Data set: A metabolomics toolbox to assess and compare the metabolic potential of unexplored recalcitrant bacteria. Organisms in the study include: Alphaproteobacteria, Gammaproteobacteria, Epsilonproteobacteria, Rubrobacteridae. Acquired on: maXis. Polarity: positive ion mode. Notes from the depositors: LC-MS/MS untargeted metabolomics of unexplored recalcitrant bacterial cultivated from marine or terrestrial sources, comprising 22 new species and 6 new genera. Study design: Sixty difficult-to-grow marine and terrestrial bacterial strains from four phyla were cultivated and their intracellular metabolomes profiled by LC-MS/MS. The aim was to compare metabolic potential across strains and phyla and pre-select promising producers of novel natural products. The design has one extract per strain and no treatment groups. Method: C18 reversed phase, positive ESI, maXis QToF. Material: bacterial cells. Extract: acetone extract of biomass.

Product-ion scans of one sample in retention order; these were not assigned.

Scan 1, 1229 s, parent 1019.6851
577.3205  1
737.4304  2
738.4334  1
809.4510  1
859.5767  1
860.5807  1
1017.6716  16
1019.6874  100

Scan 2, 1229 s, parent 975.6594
693.4044  1
765.4255  1
815.5510  1
909.6131  1
973.6460  10
975.6611  100

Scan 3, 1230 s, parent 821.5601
187.1336  1
226.9531  1
309.2807  1
551.3035  1
819.5214  1
821.5612  100

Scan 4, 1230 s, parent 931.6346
649.3773  1
865.5857  1
866.5889  1
929.6187  10
931.6346  100

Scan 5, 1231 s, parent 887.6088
297.2804  1
605.3517  1
821.5633  1
885.5932  4
887.6093  100

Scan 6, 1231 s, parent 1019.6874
737.4312  2
859.5767  1
953.6407  2
954.6436  1
1017.6729  39
1019.6876  100

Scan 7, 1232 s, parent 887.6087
297.2799  1
605.3517  1
885.5929  9
887.6089  100

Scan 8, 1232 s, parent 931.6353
297.2793  1
649.3777  1
865.5871  1
929.6186  27
931.6338  100

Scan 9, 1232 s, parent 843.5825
297.2805  1
841.5651  3
843.5823  100

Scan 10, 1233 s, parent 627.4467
309.2810  2
624.8965  1
625.3925  6
625.8956  4
627.4462  100

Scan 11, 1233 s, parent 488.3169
297.2797  3
486.3858  4
488.3150  100

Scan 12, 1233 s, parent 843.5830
841.5688  7
843.5834  100

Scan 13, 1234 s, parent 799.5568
309.2804  1
323.2959  1
797.4907  1
797.5392  2
799.5565  100

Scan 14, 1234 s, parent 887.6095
885.5944  36
887.6093  100

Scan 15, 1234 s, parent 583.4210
309.2806  2
580.8769  1
581.3686  2
581.8664  3
583.4202  100

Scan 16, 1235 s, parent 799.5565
309.2800  1
323.2962  1
797.4872  1
797.5394  5
799.5566  100

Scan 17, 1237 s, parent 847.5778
551.3051  1
845.5295  1
845.5874  2
847.5788  100

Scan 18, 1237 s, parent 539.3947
185.1191  2
309.2797  2
537.3385  2
537.8364  1
539.3935  100

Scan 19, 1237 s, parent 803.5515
413.2683  1
579.2993  1
652.4085  1
801.4991  1
801.5613  4
803.5505  100

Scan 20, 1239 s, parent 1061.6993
115.0549  1
178.0783  2
179.0257  1
179.0833  1
215.0262  1
233.0377  1
255.0585  1
273.0698  1
291.0801  1
309.2811  1
327.0807  1
367.1115  4
368.1145  1
407.1435  1
621.3469  1
733.2149  1
734.2145  1
735.4149  1
779.4431  3
780.4472  1
851.4634  1
859.5776  1
865.4805  1
903.6013  2
904.6071  1
1059.2847  4
1059.6825  7
1061.6991  100

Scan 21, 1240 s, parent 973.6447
309.2805  1
691.3900  1
815.5493  1
971.6309  6
973.6466  100

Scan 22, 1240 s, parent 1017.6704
309.2815  1
649.3869  2
650.3873  1
735.4141  1
807.4371  1
859.5750  1
860.5788  1
1015.6570  6
1017.6722  100

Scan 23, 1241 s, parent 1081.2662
185.1185  3
309.2798  3
787.5199  2
1078.6780  9
1078.7247  7
1079.7155  21
1081.2671  100

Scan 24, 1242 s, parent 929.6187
309.2794  1
647.3600  1
719.3849  1
927.6045  5
929.6198  100

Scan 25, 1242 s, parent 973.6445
309.2797  1
691.3908  1
971.6291  5
973.6458  100

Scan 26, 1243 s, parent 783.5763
393.2991  100
394.3028  22
395.3074  3
413.2678  49
414.2711  13

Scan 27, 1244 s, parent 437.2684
149.0241  8
394.3042  6
437.2682  100

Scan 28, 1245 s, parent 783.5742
393.2990  100
394.3022  23
395.3136  18
396.3170  3
413.2675  57
414.2714  14
415.2731  2
781.5048  2

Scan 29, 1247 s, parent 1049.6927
271.1516  2
309.2817  1
595.4200  1
639.4464  1
649.3417  1
727.4977  1
793.4581  2
859.5783  3
860.5839  2
875.5712  1
877.5854  2
878.5919  1
931.5997  8
932.6034  4
933.6056  2
945.6163  1
946.6145  1
959.6324  2
960.6329  1
973.6433  1
974.6500  1
1001.6771  2
1046.7040  1
1047.6885  4
1049.6931  100

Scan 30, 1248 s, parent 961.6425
309.2816  1
705.4084  1
771.5253  1
789.5334  1
843.5478  2
844.5507  1
959.6279  4
961.6441  100
